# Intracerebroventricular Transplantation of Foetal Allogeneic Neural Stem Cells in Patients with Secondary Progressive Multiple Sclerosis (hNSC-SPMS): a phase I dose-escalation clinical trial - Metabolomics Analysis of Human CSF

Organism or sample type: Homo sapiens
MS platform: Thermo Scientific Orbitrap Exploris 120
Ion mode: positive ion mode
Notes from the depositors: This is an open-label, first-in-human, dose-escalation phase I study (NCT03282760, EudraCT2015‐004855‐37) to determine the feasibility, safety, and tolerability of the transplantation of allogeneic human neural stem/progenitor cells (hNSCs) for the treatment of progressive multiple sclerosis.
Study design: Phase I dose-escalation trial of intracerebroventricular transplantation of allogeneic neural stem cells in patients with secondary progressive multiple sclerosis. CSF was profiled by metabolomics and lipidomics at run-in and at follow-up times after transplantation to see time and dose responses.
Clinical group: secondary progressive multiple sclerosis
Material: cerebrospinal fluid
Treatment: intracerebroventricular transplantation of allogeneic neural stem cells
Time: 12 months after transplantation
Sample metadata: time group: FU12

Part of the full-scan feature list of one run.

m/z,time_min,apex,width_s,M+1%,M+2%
339.142,1.93,5.2e4,4,-,-
143.107,1.93,5.1e4,4,-,-
99.014,1.93,3.6e5,2,-,-
345.227,1.93,3.2e5,1,-,-
88.509,1.93,1.9e5,16,-,-
131.534,1.93,1.8e5,16,-,-
225.043,1.93,1.0e5,2,-,-
201.112,1.93,6.7e4,6,-,-
159.969,1.93,3.9e5,2,-,-
302.020,1.93,3.3e5,1,-,-
199.169,1.93,2.6e5,1,-,-
158.964,1.93,2.4e5,1,-,-
111.522,1.93,2.1e5,13,-,-
180.990,1.93,1.7e5,1,-,-
232.985,1.93,1.6e5,1,-,-
635.148,1.93,1.6e5,12,39,-
135.003,1.93,1.5e5,1,-,-
383.218,1.93,1.5e5,1,-,-
283.030,1.93,1.4e5,1,-,-
186.981,1.93,1.2e5,2,-,-
181.988,1.93,1.1e5,2,-,-
341.034,1.93,1.0e5,2,-,-
708.170,1.93,6.9e4,16,-,-
119.030,1.93,6.1e4,4,-,-
345.188,1.93,5.3e4,2,-,-
799.161,1.93,4.7e4,2,-,-
168.055,1.94,6.5e5,1,-,-
177.040,1.94,6.4e5,1,-,-
150.044,1.94,4.6e5,1,-,-
166.112,1.94,4.0e5,1,-,-
202.180,1.94,3.8e5,1,-,-
169.035,1.94,3.4e5,1,-,-
118.528,1.94,3.1e5,14,-,-
191.071,1.94,3.0e5,1,-,-
279.120,1.94,2.7e5,1,-,-
634.151,1.94,2.2e5,18,-,-
192.051,1.94,2.0e5,1,-,-
151.024,1.94,1.7e5,1,-,-
207.087,1.94,1.5e5,1,-,-
169.122,1.94,1.5e5,2,-,-
187.133,1.94,1.2e5,1,-,-
139.988,1.94,9.8e4,12,-,-
128.107,1.94,8.8e4,4,-,-
184.170,1.94,7.5e4,2,-,-
110.522,1.94,7.4e5,16,-,-
309.227,1.94,6.9e5,1,-,-
266.173,1.94,4.3e5,1,-,-
68.993,1.94,1.3e5,15,-,-
174.953,1.94,1.0e5,4,-,-
274.165,1.94,9.4e4,1,-,-
296.183,1.94,7.1e4,1,-,-
90.055,1.94,5.0e4,8,-,-
127.076,1.94,4.9e4,4,-,-
207.099,1.95,4.4e5,2,-,-
172.956,1.95,3.3e5,2,-,-
371.241,1.95,2.3e5,1,-,-
244.191,1.95,2.0e5,1,-,-
349.259,1.95,1.7e5,1,-,-
251.125,1.95,1.5e5,6,-,-
313.237,1.95,1.2e5,1,-,-
281.136,1.95,8.1e4,6,-,-
202.144,1.95,8.1e4,2,-,-
132.531,1.95,7.8e4,9,-,-
80.948,1.95,7.4e4,1,-,-
595.156,1.95,6.6e4,14,-,-
704.212,1.95,5.2e4,9,-,-
160.097,1.95,5.1e4,6,-,-
130.086,1.95,4.8e4,4,-,-
109.522,1.95,3.6e5,13,-,-
271.115,1.95,1.2e5,1,-,-
227.175,1.95,9.8e4,1,-,-
262.141,1.95,8.7e4,1,-,-
171.102,1.95,8.5e4,4,-,-
293.136,1.95,8.5e4,5,-,-
89.060,1.95,7.0e4,1,-,-
101.096,1.95,5.9e4,3,-,-
212.165,1.96,7.7e5,1,-,-
198.149,1.96,5.6e5,1,-,-
230.175,1.96,4.9e5,1,-,-
177.127,1.96,4.7e5,1,-,-
252.157,1.96,4.4e5,1,-,-
107.071,1.96,2.3e5,1,-,-
345.227,1.96,1.6e5,1,-,-
159.117,1.96,1.5e5,1,-,-
181.122,1.96,1.4e5,2,-,-
259.154,1.96,7.3e4,6,-,-
192.175,1.96,7.0e4,5,-,-
215.128,1.96,7.0e4,2,-,-
217.105,1.96,6.7e4,4,-,-
197.117,1.96,6.4e4,7,-,-
291.120,1.96,5.1e4,6,-,-
157.122,1.96,4.8e4,3,-,-
123.117,1.96,4.7e4,1,-,-
367.209,1.96,3.9e5,2,20,-
301.162,1.96,1.8e5,1,-,-
520.139,1.96,1.3e5,89,-,-
105.954,1.96,9.5e4,17,-,-
237.109,1.96,7.7e4,1,-,-
206.190,1.96,7.7e4,2,-,-
669.175,1.96,4.8e4,8,-,-
207.159,1.97,7.4e5,1,-,-
257.222,1.97,5.3e5,1,-,-
251.162,1.97,3.6e5,2,-,-
329.193,1.97,2.5e5,1,-,-
327.217,1.97,2.4e5,1,-,-
147.984,1.97,1.9e5,15,-,-
110.519,1.97,1.3e5,11,-,-
283.152,1.97,9.4e4,2,-,-
242.175,1.97,4.7e5,1,-,-
73.047,1.97,4.4e5,2,-,-
91.058,1.97,2.9e5,1,-,-
99.014,1.97,2.9e5,6,-,-
273.167,1.97,1.6e5,1,-,-
223.130,1.97,1.3e5,2,-,-
287.146,1.97,1.3e5,1,-,-
131.089,1.97,1.2e5,1,-,-
111.081,1.97,8.7e4,1,-,-
291.195,1.97,5.4e4,2,-,-
519.139,1.98,3.3e5,22,-,-
249.110,1.98,2.3e5,2,-,-
707.170,1.98,1.1e5,18,-,-
227.128,1.98,9.1e4,7,-,-
269.139,1.98,8.7e4,6,-,-
126.972,1.98,5.8e4,12,-,-
157.013,1.98,4.7e4,5,-,-
211.096,1.98,5.1e5,1,-,-
109.023,1.98,4.8e5,15,-,-
179.064,1.98,2.5e5,1,-,-
293.172,1.98,1.8e5,2,-,-
630.192,1.98,1.4e5,11,50,-
217.081,1.98,1.3e5,1,-,-
702.214,1.98,1.1e5,10,-,-
307.152,1.98,9.9e4,6,-,-
268.063,1.98,4.8e4,1,-,-
363.178,1.98,4.7e4,8,-,-
187.133,1.98,4.6e4,2,-,-
183.078,1.98,5.8e5,1,-,-
121.966,1.98,4.3e5,17,-,-
230.248,1.98,2.9e5,1,-,-
123.964,1.98,2.6e5,17,-,-
301.285,1.98,2.6e5,1,-,-
139.075,1.98,2.2e5,1,-,-
103.956,1.98,1.7e5,17,-,-
119.014,1.98,1.6e5,11,-,-
129.128,1.98,8.2e4,2,-,-
213.185,1.98,6.2e4,4,-,-
129.091,1.98,5.2e4,2,-,-
350.230,1.98,5.0e4,4,-,-
255.120,1.99,3.6e5,1,-,-
154.123,1.99,2.3e5,1,-,-
198.185,1.99,1.8e5,1,-,-
142.123,1.99,1.1e5,1,-,-
181.159,1.99,1.0e5,1,-,-
309.204,1.99,8.1e4,3,-,-
323.147,1.99,7.6e4,6,-,-
109.524,1.99,5.6e4,7,-,-
161.096,1.99,4.8e5,1,-,-
280.188,1.99,4.5e5,1,-,-
183.138,1.99,3.8e5,2,-,-
238.120,1.99,3.4e5,1,-,-
258.206,1.99,2.6e5,1,-,-
99.081,1.99,1.5e5,2,-,-
201.149,1.99,1.4e5,2,-,-
240.157,1.99,1.1e5,1,-,-
325.162,1.99,6.8e4,9,-,-
389.251,2.00,2.5e5,1,-,-
165.127,2.00,1.9e5,1,-,-
203.081,2.00,1.7e5,1,-,-
295.151,2.00,1.6e5,2,-,-
369.264,2.00,1.5e5,1,-,-
272.258,2.00,1.3e5,1,-,-
555.176,2.00,1.1e5,18,-,-
203.085,2.00,8.7e4,1,-,-
145.979,2.00,7.7e4,14,-,-
179.107,2.00,6.8e4,2,-,-
405.285,2.00,8.6e5,2,21,-
151.123,2.00,4.4e5,1,-,-
288.253,2.00,1.8e5,1,-,-
230.106,2.00,1.2e5,1,-,-
250.619,2.00,7.9e4,1,-,-
338.342,2.00,6.3e4,21,-,-
361.080,2.01,3.8e5,1,-,-
288.290,2.01,2.6e5,2,-,-
130.533,2.01,2.4e5,14,-,-
152.016,2.01,8.8e4,1,-,-
220.206,2.01,8.1e4,2,-,-
523.115,2.01,7.7e4,6,-,-
305.136,2.01,7.4e4,4,-,-
207.138,2.01,4.8e4,9,-,-
171.149,2.01,6.9e5,1,-,-
212.164,2.01,6.1e5,1,-,-
426.218,2.01,3.6e5,22,18,-
422.311,2.01,2.6e5,2,-,-
383.204,2.01,8.7e4,11,-,-
319.188,2.01,5.9e4,1,-,-
287.183,2.01,5.7e4,3,-,-
420.290,2.01,5.6e4,9,-,-
595.222,2.01,4.7e4,6,-,-
221.115,2.02,4.4e5,2,-,-
554.176,2.02,3.2e5,17,-,-
297.167,2.02,1.8e5,1,-,-
540.141,2.02,1.5e5,7,34,-
277.141,2.02,1.1e5,7,-,-
278.173,2.02,1.1e5,1,-,-
703.215,2.02,8.7e4,7,-,-
780.229,2.02,8.3e4,10,-,-
261.110,2.02,7.2e4,2,-,-
155.070,2.02,6.0e4,2,-,-
346.199,2.02,5.4e4,1,-,-
787.670,2.02,5.4e4,12,-,-
183.988,2.02,5.0e4,3,-,-
293.196,2.02,4.3e5,1,-,-
145.076,2.02,3.8e5,1,-,-
286.274,2.02,1.4e5,2,-,-
310.222,2.02,1.2e5,1,-,-
137.107,2.02,9.0e4,2,-,-
319.152,2.02,6.5e4,6,-,-
263.125,2.02,3.0e5,4,-,-
241.144,2.02,1.2e5,2,-,-
522.119,2.02,1.2e5,8,-,-
246.146,2.02,1.1e5,2,-,-
433.298,2.02,8.3e4,14,56,-
245.211,2.02,7.5e4,4,-,-
311.147,2.02,7.2e4,4,-,-
185.154,2.02,5.3e4,1,-,-
364.210,2.02,5.1e4,4,-,-
199.130,2.03,3.3e5,1,-,-
355.132,2.03,1.2e5,1,-,-
453.189,2.03,1.1e5,2,-,-
545.097,2.03,7.3e4,9,-,-
345.188,2.03,6.8e4,1,-,-
230.248,2.03,2.2e5,1,-,-
306.204,2.03,2.1e5,1,-,-
181.086,2.03,1.8e5,1,-,-
130.522,2.03,1.6e5,11,-,-
258.170,2.03,1.0e5,1,-,-
271.151,2.03,7.0e4,2,-,-
227.201,2.04,2.6e5,1,-,-
267.193,2.04,1.3e5,2,-,-
191.128,2.04,1.2e5,1,-,-
101.060,2.04,1.0e5,3,-,-
231.093,2.04,9.4e4,1,-,-
321.167,2.04,8.8e4,4,-,-
339.141,2.04,6.9e4,2,-,-
112.520,2.04,5.2e4,7,-,-
415.052,2.04,3.6e5,2,24,16
521.118,2.04,3.2e5,8,-,-
186.131,2.04,3.1e5,11,-,-
357.049,2.04,1.8e5,2,-,-
237.146,2.04,1.2e5,2,-,-
338.267,2.04,1.1e5,1,-,-
324.215,2.04,9.8e4,1,-,-
270.206,2.04,5.4e4,1,-,-
107.086,2.04,4.7e4,1,-,-
543.100,2.05,3.1e5,7,40,-
233.115,2.05,1.8e5,1,-,-
215.164,2.05,1.4e5,2,-,-
265.141,2.05,1.3e5,2,-,-
90.008,2.05,1.3e5,5,-,-
406.840,2.05,9.5e4,7,-,-
166.086,2.05,8.4e4,1,-,-
759.638,2.05,7.1e4,9,-,-
271.190,2.05,6.9e4,2,-,-
155.993,2.05,5.4e4,5,-,-
193.122,2.05,4.8e4,1,-,-
393.832,2.05,4.7e4,1,-,-
286.958,2.05,4.6e5,1,-,-
284.961,2.05,4.5e5,1,-,-
313.162,2.05,3.9e5,1,-,-
311.183,2.05,2.0e5,2,-,-
179.143,2.05,1.7e5,2,-,-
197.154,2.05,1.6e5,2,-,-
447.293,2.05,1.4e5,2,-,-
151.112,2.05,1.4e5,2,-,-
336.251,2.05,1.3e5,2,-,-
258.206,2.05,1.2e5,1,-,-
296.258,2.05,1.0e5,2,-,-
243.159,2.05,1.0e5,2,-,-
161.132,2.05,8.5e4,1,-,-
384.827,2.05,8.4e4,6,-,-
335.183,2.05,5.7e4,7,-,-
351.178,2.05,5.6e4,7,-,-
156.138,2.05,5.6e4,2,-,-
252.136,2.05,5.6e4,1,-,-
191.104,2.05,5.5e4,1,-,-
747.610,2.05,4.9e4,11,-,-
253.180,2.05,4.8e4,7,-,-
776.233,2.06,7.2e5,9,70,50
209.154,2.06,5.4e5,1,-,-
407.346,2.06,2.0e5,7,-,-
234.114,2.06,1.3e5,1,-,-
251.161,2.06,1.2e5,2,-,-
234.222,2.06,1.1e5,1,-,-
426.194,2.06,8.8e4,1,-,-
365.194,2.06,8.7e4,9,-,-
311.220,2.06,7.2e4,2,-,-
442.338,2.06,6.2e4,1,-,-
433.170,2.06,5.6e4,1,-,-
413.266,2.06,5.9e5,6,-,-
538.145,2.06,5.5e5,8,43,-
158.964,2.06,2.8e5,5,-,-
443.199,2.06,1.6e5,1,-,-
255.157,2.06,9.3e4,2,-,-
269.139,2.06,6.3e4,6,-,-
313.237,2.07,8.3e5,2,17,-
228.269,2.07,7.4e5,2,17,-
248.162,2.07,7.1e5,1,-,-
302.305,2.07,5.0e5,1,-,-
375.212,2.07,4.9e5,2,18,-
226.180,2.07,3.4e5,1,-,-
213.600,2.07,3.0e5,2,20,-
125.096,2.07,1.3e5,1,-,-
318.300,2.07,1.2e5,1,-,-
511.187,2.07,1.1e5,1,-,-
579.174,2.07,7.1e4,1,-,-
209.117,2.07,6.9e4,2,-,-
411.189,2.07,6.1e4,1,-,-
337.235,2.07,6.0e4,9,-,-
647.163,2.07,4.7e4,1,-,-
235.130,2.07,7.1e5,1,-,-
391.284,2.07,6.7e5,7,29,-
206.513,2.07,4.0e5,1,-,-
387.274,2.07,3.7e5,1,24,-
157.050,2.07,3.1e5,1,-,-
195.138,2.07,2.4e5,1,-,-
213.149,2.07,2.4e5,1,-,-
786.601,2.07,1.7e5,12,-,-
230.175,2.07,1.2e5,1,-,-
185.117,2.07,1.0e5,1,-,-
327.141,2.07,9.3e4,3,-,-
349.199,2.07,7.3e4,5,-,-
143.107,2.07,4.7e4,5,-,-
339.054,2.07,8.1e5,1,-,-
201.077,2.07,7.1e5,1,-,-
189.040,2.07,5.4e5,1,-,-
177.532,2.07,4.1e5,1,-,-
202.070,2.07,3.2e5,1,-,-
155.016,2.07,3.2e5,1,-,-
258.279,2.07,3.1e5,1,-,-
361.036,2.07,3.0e5,2,-,-
168.527,2.07,2.5e5,1,-,-
397.333,2.07,1.6e5,6,-,-
203.081,2.07,1.5e5,1,-,-
407.042,2.07,1.3e5,1,-,-
256.300,2.07,1.2e5,1,-,-
759.573,2.07,1.1e5,14,-,-
370.991,2.07,9.2e4,1,-,-
340.053,2.07,9.1e4,2,-,-
341.051,2.07,8.7e4,1,-,-
322.078,2.07,8.5e4,2,-,-
316.285,2.07,7.8e4,2,-,-
451.230,2.07,7.4e4,2,-,-
329.316,2.07,6.6e4,1,-,-
281.051,2.07,6.1e4,2,-,-
225.044,2.08,5.4e5,2,-,-
373.220,2.08,4.0e5,1,-,-
414.270,2.08,1.6e5,6,-,-
199.169,2.08,1.4e5,1,-,-
797.162,2.08,9.2e4,7,79,-
800.673,2.08,5.9e4,7,-,-
292.188,2.08,5.7e4,3,-,-
633.151,2.08,4.3e5,17,-,-
247.178,2.08,4.0e5,1,-,-
291.157,2.08,1.2e5,2,-,-
149.023,2.08,9.6e4,3,-,-
743.194,2.08,5.9e4,16,-,-
321.204,2.08,5.1e4,4,-,-
709.168,2.08,4.7e4,16,-,-
161.081,2.09,2.3e5,2,-,-
398.341,2.09,2.1e5,7,-,-
301.199,2.09,1.3e5,2,-,-
407.848,2.09,1.1e5,7,-,-
785.185,2.09,9.3e4,8,42,-
214.253,2.09,7.0e4,1,-,-
434.807,2.09,6.3e4,1,-,-
351.214,2.09,6.1e4,11,-,-
304.188,2.09,4.3e5,1,-,-
406.338,2.09,1.7e5,7,-,-
399.235,2.09,7.7e4,1,-,-
385.183,2.09,6.2e4,2,-,-
799.161,2.09,6.0e4,11,-,-
400.338,2.09,4.9e4,5,-,-
136.022,2.10,6.7e5,1,-,-
195.065,2.10,2.1e5,1,-,-
210.185,2.10,1.6e5,1,-,-
265.177,2.10,1.5e5,1,-,-
741.196,2.10,1.0e5,16,-,-
397.834,2.10,9.6e4,6,-,-
343.286,2.10,6.4e4,4,-,-
355.278,2.10,4.6e4,6,-,-
239.128,2.10,6.8e5,1,13,-
435.235,2.10,2.7e5,1,-,-
348.215,2.10,2.6e5,3,16,-
924.271,2.10,2.1e5,6,-,-
308.222,2.10,1.8e5,2,-,-
294.204,2.10,1.3e5,1,-,-
272.222,2.10,1.2e5,1,-,-
393.330,2.10,1.1e5,6,-,-
397.325,2.10,8.8e4,11,-,-
371.317,2.10,8.4e4,7,-,-
